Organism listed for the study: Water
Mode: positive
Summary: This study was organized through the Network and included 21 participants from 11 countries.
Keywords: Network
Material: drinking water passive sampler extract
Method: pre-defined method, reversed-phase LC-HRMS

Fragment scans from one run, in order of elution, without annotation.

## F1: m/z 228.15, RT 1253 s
peakList <- data.frame(mz = c(55.0536, 57.0674, 57.0695, 69.0684, 79.0549, 81.0684, 91.0515, 93.0678, 102.0901, 105.0689),
  intensity = c(100, 77, 90, 56, 51, 54, 46, 87, 47, 56))

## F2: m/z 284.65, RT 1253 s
peakList <- data.frame(mz = c(55.0536, 57.0695, 81.0671, 89.0586, 95.0802, 164.9140, 164.9212, 201.0444, 279.0907, 279.0954),
  intensity = c(77, 84, 70, 56, 61, 59, 63, 100, 92, 96))

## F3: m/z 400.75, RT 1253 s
peakList <- data.frame(mz = c(164.9212, 283.2642, 283.2690, 301.1347, 301.1469, 311.2946, 311.3094, 312.2985, 312.3034, 327.0763),
  intensity = c(15, 17, 17, 14, 13, 100, 20, 22, 14, 31))

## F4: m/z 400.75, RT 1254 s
peakList <- data.frame(mz = c(164.9193, 283.2570, 283.2641, 301.1370, 311.2944, 312.2983, 327.0736, 327.0787, 327.0837, 328.0772),
  intensity = c(21, 17, 23, 16, 100, 26, 17, 18, 19, 11))

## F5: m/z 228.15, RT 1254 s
peakList <- data.frame(mz = c(55.0536, 57.0684, 77.0359, 77.0384, 79.0524, 91.0514, 93.0664, 93.0705, 107.0858, 215.1283),
  intensity = c(100, 94, 70, 73, 61, 63, 79, 64, 59, 68))

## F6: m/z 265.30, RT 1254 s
peakList <- data.frame(mz = c(57.0684, 71.0837, 119.0808, 119.0839, 158.1522, 158.1557, 256.2615, 256.2728, 256.2907, 256.2953),
  intensity = c(59, 21, 60, 100, 40, 38, 69, 32, 20, 19))

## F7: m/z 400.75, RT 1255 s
peakList <- data.frame(mz = c(164.9175, 164.9211, 283.2594, 283.2688, 301.1370, 301.1443, 311.2920, 311.3044, 312.2959, 327.0761),
  intensity = c(11, 13, 14, 12, 14, 10, 100, 30, 21, 13))

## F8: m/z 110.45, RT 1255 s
peakList <- data.frame(mz = c(55.0526, 58.0633, 59.0710, 62.9276, 65.0375, 67.0533, 77.0360, 79.0512, 80.9724, 91.0529),
  intensity = c(80, 100, 28, 53, 37, 47, 33, 29, 32, 40))

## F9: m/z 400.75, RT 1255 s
peakList <- data.frame(mz = c(57.0685, 149.0215, 164.9176, 283.2620, 283.2667, 301.1422, 311.2947, 312.2961, 312.3011, 327.0739),
  intensity = c(14, 20, 17, 20, 16, 21, 100, 22, 15, 14))

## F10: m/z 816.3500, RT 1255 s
peakList <- data.frame(mz = c(133.0840, 177.1109, 503.3053, 702.5273, 707.4960, 723.4731, 746.5628, 751.5306, 767.4969, 769.4933),
  intensity = c(100, 68, 48, 76, 63, 52, 65, 43, 46, 49))

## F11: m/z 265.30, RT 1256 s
peakList <- data.frame(mz = c(57.0685, 57.0706, 71.0849, 88.0744, 119.0824, 158.1524, 256.2595, 256.2662, 256.2932, 256.2977),
  intensity = c(74, 45, 41, 33, 90, 54, 98, 100, 34, 34))

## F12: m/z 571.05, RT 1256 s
peakList <- data.frame(mz = c(89.0586, 133.0807, 164.9158, 164.9230, 519.2328, 520.2442, 531.2427, 531.2589, 547.2154, 547.2417),
  intensity = c(32, 57, 39, 39, 100, 36, 39, 44, 29, 29))

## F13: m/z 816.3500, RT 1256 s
peakList <- data.frame(mz = c(133.0840, 177.1128, 503.2990, 702.5385, 707.4810, 723.4731, 746.5743, 751.5229, 769.4777, 769.4933),
  intensity = c(100, 72, 67, 86, 69, 62, 54, 52, 53, 59))

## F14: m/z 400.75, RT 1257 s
peakList <- data.frame(mz = c(149.0198, 164.9213, 189.0165, 283.2621, 301.1398, 311.2948, 312.3037, 327.0740, 327.0841, 385.2821),
  intensity = c(11, 18, 10, 24, 23, 100, 17, 11, 13, 9))

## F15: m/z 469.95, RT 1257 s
peakList <- data.frame(mz = c(121.0390, 133.0856, 164.9177, 439.3030, 441.2884, 455.3083, 456.3213, 457.3054, 458.3116, 459.1836),
  intensity = c(51, 43, 75, 66, 40, 100, 34, 64, 34, 53))

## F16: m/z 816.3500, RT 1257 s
peakList <- data.frame(mz = c(133.0840, 177.1091, 503.3148, 702.5424, 707.4962, 708.4972, 723.4620, 746.5707, 751.5193, 769.4818),
  intensity = c(100, 56, 52, 89, 62, 46, 73, 54, 49, 82))

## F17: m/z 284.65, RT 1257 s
peakList <- data.frame(mz = c(55.0536, 57.0685, 60.0798, 67.0522, 81.0685, 95.0830, 113.0591, 201.0445, 279.0909, 279.0956),
  intensity = c(49, 63, 51, 50, 60, 61, 51, 87, 100, 74))

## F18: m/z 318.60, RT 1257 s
peakList <- data.frame(mz = c(57.0696, 60.0798, 161.0948, 161.0983, 312.3334, 312.3632, 313.3539, 313.3639, 313.3713, 313.3763),
  intensity = c(8, 11, 9, 9, 8, 100, 12, 29, 18, 10))

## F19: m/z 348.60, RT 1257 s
peakList <- data.frame(mz = c(57.0685, 83.0842, 164.9195, 210.1115, 327.0689, 327.0765, 338.3401, 338.3453, 339.3428, 340.3546),
  intensity = c(38, 35, 35, 100, 39, 51, 57, 46, 35, 35))

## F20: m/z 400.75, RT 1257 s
peakList <- data.frame(mz = c(164.9213, 283.2621, 283.2668, 301.1398, 301.1471, 311.2923, 311.2997, 312.2937, 312.3037, 327.0816),
  intensity = c(31, 26, 18, 21, 17, 100, 81, 20, 16, 12))

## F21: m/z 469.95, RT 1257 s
peakList <- data.frame(mz = c(133.0840, 164.9177, 439.2971, 439.3089, 441.2972, 443.2073, 455.3142, 456.3183, 457.3114, 459.1806),
  intensity = c(30, 69, 34, 40, 38, 29, 100, 30, 51, 56))

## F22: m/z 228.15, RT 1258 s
peakList <- data.frame(mz = c(55.0515, 57.0684, 77.0360, 79.0512, 91.0528, 93.0664, 93.0691, 107.0858, 119.0854, 215.1284),
  intensity = c(72, 100, 81, 58, 57, 67, 73, 55, 62, 59))

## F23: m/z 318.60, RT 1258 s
peakList <- data.frame(mz = c(60.0797, 161.0947, 312.3406, 312.3630, 313.3661, 313.3711),
  intensity = c(9, 5, 8, 100, 23, 18))

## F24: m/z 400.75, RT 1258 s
peakList <- data.frame(mz = c(149.0214, 164.9194, 283.2595, 283.2690, 301.1396, 311.2896, 311.2946, 311.3020, 312.2985, 327.0763),
  intensity = c(25, 22, 27, 14, 13, 69, 100, 49, 19, 17))

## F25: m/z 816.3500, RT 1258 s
peakList <- data.frame(mz = c(89.0572, 133.0839, 177.1108, 503.3050, 702.5381, 707.4919, 723.4653, 724.4662, 746.5663, 751.5187),
  intensity = c(37, 100, 40, 36, 66, 72, 54, 42, 55, 55))

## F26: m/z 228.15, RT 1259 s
peakList <- data.frame(mz = c(55.0515, 55.0536, 57.0674, 57.0706, 77.0372, 79.0524, 81.0697, 91.0528, 93.0691, 215.1263),
  intensity = c(86, 93, 79, 100, 71, 61, 58, 63, 77, 64))

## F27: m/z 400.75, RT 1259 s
peakList <- data.frame(mz = c(164.9176, 164.9212, 283.2618, 283.2713, 301.1396, 301.1445, 311.2921, 312.2910, 312.3009, 327.0737),
  intensity = c(34, 31, 41, 22, 32, 27, 100, 23, 25, 23))

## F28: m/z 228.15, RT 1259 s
peakList <- data.frame(mz = c(55.0515, 55.0547, 57.0674, 77.0348, 79.0525, 81.0672, 91.0515, 93.0678, 95.0843, 105.0675),
  intensity = c(100, 82, 86, 56, 94, 61, 49, 75, 49, 47))

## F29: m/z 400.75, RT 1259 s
peakList <- data.frame(mz = c(164.9176, 283.2643, 301.1348, 301.1397, 301.1446, 301.1494, 311.2897, 311.2946, 311.2996, 312.2961),
  intensity = c(31, 32, 24, 32, 26, 25, 69, 100, 77, 21))

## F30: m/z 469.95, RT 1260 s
peakList <- data.frame(mz = c(89.0599, 133.0888, 164.9194, 439.2969, 441.3029, 455.3141, 456.3151, 457.3142, 459.1743, 459.1864),
  intensity = c(59, 56, 69, 42, 65, 100, 37, 40, 50, 54))

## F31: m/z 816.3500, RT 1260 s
peakList <- data.frame(mz = c(133.0823, 177.1146, 503.3020, 702.5309, 702.5458, 703.5471, 707.4921, 723.4768, 746.5627, 751.5151),
  intensity = c(100, 49, 47, 68, 69, 43, 52, 42, 61, 39))

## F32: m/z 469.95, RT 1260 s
peakList <- data.frame(mz = c(89.0559, 133.0823, 164.9194, 180.8916, 439.2910, 441.3088, 455.3141, 456.3181, 457.2992, 459.1774),
  intensity = c(75, 41, 84, 42, 36, 49, 100, 33, 39, 58))

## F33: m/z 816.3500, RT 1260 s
peakList <- data.frame(mz = c(89.0586, 133.0856, 177.1090, 702.5421, 707.4772, 707.5033, 723.4542, 723.4768, 751.5112, 786.3841),
  intensity = c(44, 100, 79, 67, 49, 55, 52, 48, 53, 80))

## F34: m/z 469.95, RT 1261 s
peakList <- data.frame(mz = c(89.0572, 133.0839, 164.9176, 439.2997, 441.2821, 441.3028, 443.2128, 455.3139, 457.3170, 459.1802),
  intensity = c(89, 67, 70, 42, 34, 47, 41, 100, 33, 83))

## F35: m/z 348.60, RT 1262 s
peakList <- data.frame(mz = c(57.0684, 98.9809, 98.9837, 164.9176, 210.1093, 210.1154, 327.0737, 338.3321, 338.3399, 338.3450),
  intensity = c(60, 58, 52, 45, 100, 62, 71, 47, 93, 88))

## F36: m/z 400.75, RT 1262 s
peakList <- data.frame(mz = c(164.9194, 184.8877, 189.0125, 283.2595, 301.1420, 311.2945, 312.3009, 327.0839, 399.1852, 399.2104),
  intensity = c(40, 18, 19, 40, 51, 100, 31, 16, 19, 22))

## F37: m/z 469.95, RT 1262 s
peakList <- data.frame(mz = c(89.0572, 133.0839, 164.9194, 441.2910, 443.1951, 455.3079, 457.3141, 457.3380, 459.1591, 459.1772),
  intensity = c(47, 100, 54, 30, 32, 92, 49, 28, 33, 45))

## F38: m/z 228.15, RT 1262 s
peakList <- data.frame(mz = c(55.0516, 55.0536, 57.0685, 67.0545, 77.0360, 79.0525, 81.0685, 91.0529, 93.0679, 215.1244),
  intensity = c(68, 99, 100, 62, 76, 59, 53, 77, 80, 54))

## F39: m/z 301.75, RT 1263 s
peakList <- data.frame(mz = c(57.0664, 57.0685, 91.0502, 91.0529, 135.0377, 135.0459, 135.1144, 161.0930, 161.0983, 164.9159),
  intensity = c(57, 75, 45, 76, 60, 49, 51, 100, 72, 74))

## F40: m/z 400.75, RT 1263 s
peakList <- data.frame(mz = c(133.0824, 149.0215, 164.9195, 164.9249, 167.0319, 283.2621, 301.1423, 311.2898, 311.2973, 311.3022),
  intensity = c(9, 100, 10, 9, 13, 16, 12, 22, 26, 16))

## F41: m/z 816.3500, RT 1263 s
peakList <- data.frame(mz = c(133.0840, 177.1091, 459.2738, 707.4775, 707.4924, 723.4620, 767.4855, 786.3884, 787.3847, 802.3530),
  intensity = c(52, 27, 24, 22, 24, 24, 26, 100, 40, 31))

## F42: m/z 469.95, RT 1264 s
peakList <- data.frame(mz = c(164.9177, 180.8898, 184.8878, 441.3001, 443.1954, 455.3172, 456.3123, 456.3272, 457.3294, 459.1775),
  intensity = c(51, 26, 25, 44, 30, 100, 36, 26, 28, 55))

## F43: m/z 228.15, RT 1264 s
peakList <- data.frame(mz = c(55.0526, 57.0685, 57.0706, 69.0673, 79.0512, 81.0672, 91.0529, 93.0678, 105.0661, 215.1244),
  intensity = c(100, 100, 94, 65, 67, 66, 83, 73, 73, 69))

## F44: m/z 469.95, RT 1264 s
peakList <- data.frame(mz = c(89.0586, 133.0840, 164.9159, 180.8916, 441.2913, 443.2013, 455.3142, 456.3123, 457.3084, 459.1715),
  intensity = c(100, 68, 43, 26, 32, 27, 90, 31, 24, 43))

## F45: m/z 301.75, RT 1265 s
peakList <- data.frame(mz = c(67.0545, 91.0529, 95.0844, 135.0410, 135.0459, 135.1160, 161.0930, 164.9159, 164.9195, 164.9249),
  intensity = c(50, 58, 48, 81, 61, 55, 100, 60, 88, 49))

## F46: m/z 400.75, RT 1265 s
peakList <- data.frame(mz = c(164.9141, 164.9195, 180.8935, 283.2526, 283.2621, 283.2668, 301.1422, 311.2923, 311.2973, 312.2987),
  intensity = c(28, 65, 28, 36, 50, 45, 62, 100, 91, 26))

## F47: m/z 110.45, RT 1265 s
peakList <- data.frame(mz = c(55.0536, 58.0644, 59.0721, 62.9277, 65.0375, 67.0533, 77.0373, 79.0512, 79.0537, 91.0529),
  intensity = c(63, 100, 29, 42, 32, 39, 29, 29, 24, 33))

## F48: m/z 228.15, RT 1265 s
peakList <- data.frame(mz = c(55.0526, 57.0685, 67.0510, 77.0373, 79.0525, 91.0515, 93.0692, 121.1008, 215.1224, 215.1265),
  intensity = c(100, 84, 50, 67, 57, 73, 78, 54, 82, 62))

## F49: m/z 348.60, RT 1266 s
peakList <- data.frame(mz = c(57.0674, 81.0685, 210.1075, 210.1136, 210.1176, 327.0740, 327.0790, 338.3376, 338.3427, 338.3505),
  intensity = c(39, 31, 100, 59, 35, 40, 48, 54, 61, 46))

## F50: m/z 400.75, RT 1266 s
peakList <- data.frame(mz = c(57.0696, 71.0826, 71.0861, 89.0586, 149.0215, 164.9195, 283.2574, 283.2621, 311.2923, 311.3022),
  intensity = c(17, 21, 17, 18, 100, 19, 16, 25, 36, 18))

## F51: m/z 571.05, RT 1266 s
peakList <- data.frame(mz = c(89.0573, 133.0840, 164.9195, 164.9285, 177.1147, 180.8917, 327.1984, 515.2677, 519.2394, 531.2364),
  intensity = c(69, 100, 34, 28, 59, 31, 25, 25, 30, 49))

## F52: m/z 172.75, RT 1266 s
peakList <- data.frame(mz = c(55.0526, 57.0685, 62.9277, 67.0522, 77.0361, 79.0525, 81.0685, 91.0529, 93.0666, 109.1000),
  intensity = c(91, 18, 18, 100, 23, 31, 29, 37, 19, 39))

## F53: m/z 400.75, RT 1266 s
peakList <- data.frame(mz = c(164.9214, 164.9250, 283.2599, 283.2646, 301.1351, 301.1424, 301.1473, 311.2850, 311.2925, 327.0767),
  intensity = c(47, 22, 57, 55, 37, 43, 38, 43, 100, 24))

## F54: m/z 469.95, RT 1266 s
peakList <- data.frame(mz = c(89.0587, 133.0841, 164.9178, 177.1073, 441.3004, 443.1986, 443.3405, 455.3115, 456.3275, 459.1778),
  intensity = c(68, 100, 50, 32, 41, 31, 31, 85, 34, 77))

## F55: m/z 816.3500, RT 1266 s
peakList <- data.frame(mz = c(89.0574, 133.0841, 177.1110, 459.2801, 658.5189, 663.4743, 679.4359, 702.5428, 707.5002, 786.3770),
  intensity = c(44, 100, 53, 42, 54, 48, 43, 41, 43, 36))

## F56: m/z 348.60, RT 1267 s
peakList <- data.frame(mz = c(57.0685, 69.0685, 83.0817, 164.9178, 210.1055, 210.1096, 327.0767, 327.0843, 338.3326, 338.3403),
  intensity = c(58, 47, 45, 42, 88, 100, 62, 52, 74, 90))

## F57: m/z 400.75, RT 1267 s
peakList <- data.frame(mz = c(89.0574, 149.0233, 164.9178, 164.9214, 283.2575, 283.2622, 283.2740, 301.1375, 301.1424, 311.2950),
  intensity = c(28, 31, 50, 41, 37, 58, 33, 53, 49, 100))

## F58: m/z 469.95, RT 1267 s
peakList <- data.frame(mz = c(89.0574, 133.0825, 149.0199, 164.9196, 441.2975, 443.2016, 455.3115, 456.3245, 457.3116, 459.1868),
  intensity = c(79, 89, 32, 70, 33, 42, 100, 39, 44, 69))

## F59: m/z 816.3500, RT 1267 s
peakList <- data.frame(mz = c(89.0574, 133.0841, 177.1110, 459.2831, 658.5153, 663.4743, 679.4359, 702.5428, 707.4891, 723.4700),
  intensity = c(68, 100, 66, 67, 81, 62, 66, 61, 52, 48))

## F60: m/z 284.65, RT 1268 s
peakList <- data.frame(mz = c(57.0685, 69.0685, 81.0685, 89.0560, 89.0587, 109.1015, 164.9178, 201.0406, 201.0446, 279.0934),
  intensity = c(100, 63, 55, 65, 83, 67, 81, 58, 79, 90))

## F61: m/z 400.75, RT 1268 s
peakList <- data.frame(mz = c(89.0574, 164.9160, 164.9196, 283.2598, 283.2669, 301.1400, 301.1472, 311.2924, 311.2974, 311.3048),
  intensity = c(41, 49, 46, 67, 84, 78, 37, 97, 100, 66))

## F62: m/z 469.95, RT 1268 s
peakList <- data.frame(mz = c(89.0587, 133.0857, 164.9178, 177.1091, 441.2945, 441.3092, 443.2104, 455.3055, 456.3125, 459.1838),
  intensity = c(86, 100, 61, 31, 63, 33, 41, 98, 50, 58))

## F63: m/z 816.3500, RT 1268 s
peakList <- data.frame(mz = c(133.0825, 459.2740, 658.5117, 663.4706, 664.4726, 679.4395, 702.5316, 707.5002, 723.4623, 786.3967),
  intensity = c(64, 31, 45, 78, 35, 100, 35, 51, 58, 39))

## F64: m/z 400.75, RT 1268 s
peakList <- data.frame(mz = c(149.0216, 164.9178, 164.9214, 189.0166, 283.2598, 283.2669, 301.1448, 311.2850, 311.2949, 311.3024),
  intensity = c(34, 47, 40, 31, 48, 47, 43, 49, 100, 68))

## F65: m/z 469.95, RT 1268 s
peakList <- data.frame(mz = c(89.0574, 133.0841, 164.9178, 177.1091, 441.3004, 443.2016, 443.3434, 455.3145, 456.3155, 459.1748),
  intensity = c(94, 100, 58, 43, 21, 32, 22, 99, 32, 37))

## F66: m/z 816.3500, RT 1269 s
peakList <- data.frame(mz = c(89.0574, 133.0857, 177.1129, 503.3151, 658.5153, 663.4706, 679.4359, 702.5464, 707.4927, 723.4623),
  intensity = c(46, 100, 48, 40, 53, 70, 70, 58, 61, 59))

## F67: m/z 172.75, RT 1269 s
peakList <- data.frame(mz = c(55.0484, 55.0526, 67.0533, 77.0372, 79.0525, 81.0684, 91.0528, 93.0678, 95.0829, 109.0999),
  intensity = c(13, 67, 100, 17, 21, 18, 21, 11, 12, 24))

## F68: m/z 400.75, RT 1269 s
peakList <- data.frame(mz = c(164.9194, 283.2572, 283.2619, 283.2714, 301.1348, 301.1397, 301.1470, 311.2897, 311.2946, 385.2985),
  intensity = c(62, 41, 68, 32, 39, 65, 45, 74, 100, 31))

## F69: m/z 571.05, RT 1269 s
peakList <- data.frame(mz = c(133.0840, 139.0209, 164.9194, 179.0122, 180.8935, 343.1131, 531.2588, 537.1217, 538.1210, 547.2153),
  intensity = c(47, 23, 25, 33, 21, 26, 29, 100, 42, 27))

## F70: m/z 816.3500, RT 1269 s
peakList <- data.frame(mz = c(89.0586, 133.0840, 177.1090, 459.2766, 658.5146, 663.4628, 679.4388, 702.5384, 707.4958, 723.4693),
  intensity = c(70, 100, 59, 58, 61, 92, 75, 78, 92, 69))

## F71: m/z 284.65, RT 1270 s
peakList <- data.frame(mz = c(55.0526, 57.0663, 57.0706, 69.0684, 81.0684, 201.0444, 201.0504, 266.9991, 279.0908, 279.0955),
  intensity = c(53, 67, 74, 59, 57, 100, 75, 63, 93, 77))

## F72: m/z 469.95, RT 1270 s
peakList <- data.frame(mz = c(89.0586, 133.0840, 164.9176, 177.1146, 441.2970, 443.2159, 455.3080, 455.3200, 459.1774, 459.1894),
  intensity = c(100, 97, 43, 39, 24, 21, 50, 59, 27, 33))

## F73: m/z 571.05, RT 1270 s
peakList <- data.frame(mz = c(164.9176, 179.0141, 343.1053, 343.1131, 531.2458, 537.1054, 537.1152, 538.1210, 538.1275, 547.2252),
  intensity = c(27, 24, 25, 27, 23, 77, 100, 35, 35, 25))

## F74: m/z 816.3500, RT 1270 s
peakList <- data.frame(mz = c(89.0586, 133.0856, 177.1071, 459.2827, 658.5110, 663.4628, 679.4425, 702.5421, 707.4958, 723.4730),
  intensity = c(44, 100, 63, 68, 50, 73, 68, 59, 82, 69))

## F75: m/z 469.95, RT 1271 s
peakList <- data.frame(mz = c(89.0573, 133.0840, 164.9177, 177.1110, 180.8936, 184.8879, 441.2944, 443.2044, 455.3084, 459.1777),
  intensity = c(96, 100, 40, 32, 26, 23, 32, 25, 57, 53))

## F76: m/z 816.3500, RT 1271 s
peakList <- data.frame(mz = c(89.0587, 133.0857, 459.2769, 658.5151, 663.4633, 679.4430, 702.5426, 707.4851, 708.4974, 723.4735),
  intensity = c(70, 100, 60, 65, 78, 83, 72, 62, 44, 92))

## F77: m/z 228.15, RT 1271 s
peakList <- data.frame(mz = c(55.0516, 55.0536, 57.0674, 57.0706, 77.0360, 77.0385, 79.0525, 91.0529, 93.0679, 95.0844),
  intensity = c(70, 95, 84, 55, 55, 100, 51, 54, 56, 53))

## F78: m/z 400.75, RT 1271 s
peakList <- data.frame(mz = c(89.0573, 133.0840, 149.0198, 164.9177, 283.2574, 283.2669, 301.1399, 301.1472, 311.2899, 311.2973),
  intensity = c(31, 47, 34, 44, 45, 53, 60, 29, 100, 82))

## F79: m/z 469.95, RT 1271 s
peakList <- data.frame(mz = c(89.0573, 133.0840, 164.9177, 180.8936, 441.2944, 443.2044, 455.3114, 456.3124, 457.3265, 459.1807),
  intensity = c(37, 63, 48, 23, 37, 47, 100, 27, 22, 41))

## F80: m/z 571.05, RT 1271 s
peakList <- data.frame(mz = c(89.0587, 133.0840, 139.0193, 164.9213, 343.1159, 415.2584, 531.2397, 537.1188, 538.1279, 539.1215),
  intensity = c(25, 30, 18, 17, 25, 17, 24, 100, 25, 17))

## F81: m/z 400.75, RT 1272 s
peakList <- data.frame(mz = c(164.9176, 164.9230, 283.2549, 283.2619, 301.1372, 301.1470, 311.2847, 311.2897, 311.2996, 385.2902),
  intensity = c(43, 45, 40, 70, 50, 40, 50, 100, 60, 31))

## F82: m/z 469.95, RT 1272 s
peakList <- data.frame(mz = c(89.0599, 133.0840, 164.9194, 180.8935, 184.8878, 441.2911, 443.2041, 455.3111, 456.3211, 459.1774),
  intensity = c(69, 100, 68, 27, 41, 35, 37, 77, 35, 41))

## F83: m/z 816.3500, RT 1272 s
peakList <- data.frame(mz = c(133.0856, 658.5002, 658.5146, 663.4700, 679.4425, 702.5421, 707.4846, 707.4996, 723.4655, 786.3763),
  intensity = c(100, 46, 57, 77, 96, 52, 78, 75, 69, 48))

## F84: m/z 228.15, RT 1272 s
peakList <- data.frame(mz = c(55.0526, 55.0547, 57.0685, 77.0360, 77.0385, 91.0502, 93.0678, 177.0698, 203.0718, 204.0813),
  intensity = c(87, 71, 100, 81, 78, 55, 75, 56, 54, 75))

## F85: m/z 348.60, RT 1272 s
peakList <- data.frame(mz = c(57.0674, 105.0315, 117.0674, 146.0698, 210.1033, 210.1094, 327.0764, 331.1102, 331.1179, 338.3426),
  intensity = c(39, 100, 43, 60, 61, 80, 51, 51, 65, 70))

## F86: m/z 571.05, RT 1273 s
peakList <- data.frame(mz = c(89.0573, 133.0823, 133.0921, 139.0209, 177.1090, 177.1165, 415.2467, 415.2553, 537.1152, 537.1282),
  intensity = c(62, 100, 23, 33, 41, 24, 51, 73, 71, 33))

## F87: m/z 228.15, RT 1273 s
peakList <- data.frame(mz = c(55.0526, 57.0685, 77.0372, 79.0512, 91.0502, 91.0528, 93.0705, 105.0689, 203.0718, 215.1243),
  intensity = c(81, 100, 87, 60, 65, 60, 61, 70, 61, 83))

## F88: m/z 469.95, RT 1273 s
peakList <- data.frame(mz = c(89.0573, 133.0840, 164.9194, 177.1109, 180.8935, 441.2970, 443.2071, 443.3312, 455.3170, 459.1834),
  intensity = c(69, 100, 56, 38, 20, 31, 36, 22, 86, 43))

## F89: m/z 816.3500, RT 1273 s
peakList <- data.frame(mz = c(133.0856, 177.1109, 459.2766, 658.5182, 663.4664, 679.4388, 702.5384, 707.4921, 723.4730, 786.3802),
  intensity = c(100, 47, 56, 83, 91, 86, 72, 59, 51, 47))

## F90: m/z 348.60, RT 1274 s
peakList <- data.frame(mz = c(57.0685, 69.0684, 105.0315, 146.0698, 146.0732, 210.1053, 210.1114, 327.0764, 338.3426, 338.3477),
  intensity = c(50, 59, 68, 55, 48, 100, 79, 59, 72, 82))

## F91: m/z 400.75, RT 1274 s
peakList <- data.frame(mz = c(89.0586, 89.0626, 133.0823, 133.0872, 164.9176, 164.9230, 283.2596, 283.2643, 283.2714, 311.2922),
  intensity = c(100, 55, 66, 71, 73, 72, 85, 77, 57, 100))

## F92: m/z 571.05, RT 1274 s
peakList <- data.frame(mz = c(89.0586, 133.0856, 177.1090, 180.8935, 343.1157, 415.2553, 416.2571, 531.2426, 537.1152, 538.1242),
  intensity = c(66, 100, 33, 18, 23, 62, 26, 16, 45, 16))

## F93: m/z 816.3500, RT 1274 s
peakList <- data.frame(mz = c(89.0559, 133.0840, 177.1109, 459.2796, 658.5074, 663.4592, 679.4425, 707.4846, 707.4996, 723.4617),
  intensity = c(49, 100, 53, 60, 80, 69, 90, 56, 59, 61))

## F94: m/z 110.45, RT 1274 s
peakList <- data.frame(mz = c(55.0526, 58.0644, 62.9288, 65.0375, 67.0534, 77.0373, 77.0398, 79.0538, 91.0502, 91.0529),
  intensity = c(54, 100, 46, 43, 42, 36, 28, 32, 29, 43))

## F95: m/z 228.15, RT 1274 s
peakList <- data.frame(mz = c(55.0537, 57.0685, 57.0706, 77.0361, 77.0385, 79.0525, 79.0538, 91.0516, 93.0693, 120.0542),
  intensity = c(78, 100, 58, 56, 57, 58, 58, 64, 59, 53))

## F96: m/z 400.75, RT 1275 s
peakList <- data.frame(mz = c(89.0587, 133.0825, 164.9214, 180.8936, 184.8880, 189.0127, 283.2622, 301.1424, 311.2900, 312.2939),
  intensity = c(91, 57, 76, 36, 26, 27, 76, 66, 100, 26))

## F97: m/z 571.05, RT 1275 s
peakList <- data.frame(mz = c(89.0587, 133.0825, 164.9196, 177.1110, 343.1134, 415.2585, 416.2546, 531.2399, 537.1157, 538.1215),
  intensity = c(51, 100, 28, 40, 34, 82, 26, 35, 60, 34))

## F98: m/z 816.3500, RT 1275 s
peakList <- data.frame(mz = c(133.0841, 177.1110, 459.2831, 658.5189, 663.4670, 664.4727, 679.4432, 680.4388, 707.4890, 723.4662),
  intensity = c(80, 54, 55, 52, 100, 40, 89, 44, 47, 44))

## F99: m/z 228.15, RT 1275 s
peakList <- data.frame(mz = c(55.0526, 57.0675, 77.0385, 79.0525, 81.0685, 93.0706, 119.0825, 203.0700, 207.0341, 215.1225),
  intensity = c(80, 100, 91, 64, 58, 83, 58, 58, 56, 72))

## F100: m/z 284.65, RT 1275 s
peakList <- data.frame(mz = c(57.0685, 89.0600, 109.0971, 164.9160, 201.0406, 201.0446, 201.0526, 279.0863, 279.0910, 279.0957),
  intensity = c(87, 53, 54, 58, 81, 100, 80, 70, 67, 68))
